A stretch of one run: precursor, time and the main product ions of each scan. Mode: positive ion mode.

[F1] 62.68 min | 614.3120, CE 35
mz = { 216.185,234.190,275.286,297.230,321.110,327.103,362.224,434.408,451.838,466.525,467.440,485.219,538.914,540.391,547.386,563.450,564.413,567.883,581.323,582.301,595.341,596.421 };
height = { 32,27,11,8,32,8,12,10,22,9,23,23,9,9,10,24,34,12,32,48,100,98 };

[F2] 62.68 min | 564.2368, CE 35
mz = { 257.140,288.301,289.303,300.271,386.466,417.273,418.400,435.239,454.364,461.393,466.403,471.405,489.273,502.363,518.300,520.442,536.358,545.791,546.440,547.375 };
height = { 3,4,4,5,12,56,3,45,6,10,4,3,100,7,5,4,3,16,55,19 };

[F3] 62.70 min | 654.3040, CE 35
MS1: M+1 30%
mz = { 200.072,215.018,218.042,241.173,262.188,263.279,273.110,275.297,298.219,316.183,362.335,364.335,373.236,396.195,401.356,419.284,475.459,521.174,578.474,579.419,635.556,636.382 };
height = { 23,6,29,8,23,12,23,19,9,16,19,7,9,7,35,46,6,7,6,9,27,100 };

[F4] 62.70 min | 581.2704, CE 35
mz = { 193.113,233.033,273.175,275.254,288.218,316.248,404.268,415.288,416.254,426.316,427.328,433.312,434.330,451.173,473.318,524.508,525.575,544.270,562.358,563.357 };
height = { 7,4,4,4,3,7,12,18,5,100,19,23,6,3,10,10,3,3,77,24 };

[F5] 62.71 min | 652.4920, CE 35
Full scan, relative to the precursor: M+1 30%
mz = { 262.293,263.237,271.105,272.123,364.293,434.283,475.516,519.234,520.195,522.531,565.144,566.299,578.421,587.915,589.174,608.351,616.164,629.787,634.160,634.849,635.529,643.155 };
height = { 65,6,95,100,9,11,8,16,78,4,5,11,7,8,5,4,4,5,22,4,9,9 };

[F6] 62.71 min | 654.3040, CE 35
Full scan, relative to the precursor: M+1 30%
mz = { 200.091,215.083,218.080,273.119,274.111,275.203,276.191,298.305,316.199,317.257,362.273,373.300,401.224,402.306,419.272,420.400,492.441,507.437,561.364,618.399,636.321,637.380 };
height = { 29,6,43,24,6,23,5,5,19,6,26,5,49,13,60,10,4,4,5,7,100,28 };

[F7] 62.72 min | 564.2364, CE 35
mz = { 257.169,262.247,274.264,288.031,331.970,386.122,417.314,435.253,454.348,461.380,489.367,502.436,518.305,520.438,545.310,546.335,547.427 };
height = { 4,4,3,5,3,12,46,39,3,7,100,10,3,3,5,72,23 };

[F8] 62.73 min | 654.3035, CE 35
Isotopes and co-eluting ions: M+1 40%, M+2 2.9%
mz = { 200.032,218.070,219.186,241.169,262.256,273.166,274.294,275.272,276.281,298.155,316.191,317.289,362.255,373.316,401.261,402.277,419.228,420.268,492.350,579.414,636.370,637.411 };
height = { 26,33,5,7,4,21,5,22,4,10,18,6,20,6,45,7,44,8,5,4,100,31 };

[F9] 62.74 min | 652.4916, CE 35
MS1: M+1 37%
mz = { 262.203,271.057,272.196,346.190,373.012,404.327,433.332,434.277,441.859,447.389,475.350,480.654,484.476,505.527,519.543,520.278,578.546,587.829,590.434,609.385,628.830,634.209 };
height = { 58,100,92,4,5,5,6,5,4,11,6,9,4,6,37,75,5,21,4,6,4,30 };

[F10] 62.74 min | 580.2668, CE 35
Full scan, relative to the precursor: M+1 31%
mz = { 193.110,229.074,273.152,275.265,288.195,316.325,404.233,405.352,415.233,416.406,426.320,427.406,433.257,434.276,451.089,473.303,491.129,524.510,525.341,544.383,562.344,563.347 };
height = { 8,4,4,4,4,11,17,4,29,7,75,17,33,8,6,12,4,15,4,4,100,29 };

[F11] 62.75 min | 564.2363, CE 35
mz = { 257.310,294.108,386.360,405.343,417.369,435.314,461.188,489.261,502.490,518.317,520.310,545.554,546.363,547.337 };
height = { 4,3,10,5,49,45,10,100,6,5,4,6,67,22 };

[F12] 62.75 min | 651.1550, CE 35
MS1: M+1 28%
mz = { 262.214,271.167,403.112,433.113,475.279,519.177,565.168,632.524,633.513 };
height = { 8,100,4,4,4,65,4,4,3 };

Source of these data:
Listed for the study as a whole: Petroselinum crispum, blank sample
Instrument: LTQ-FT (Thermo Fisher Scientific)
Run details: tissue: root; cultivar: Paramount; treatment: cultivation shelf grown
Dataset: LC-MS analysis of parsley
Accession: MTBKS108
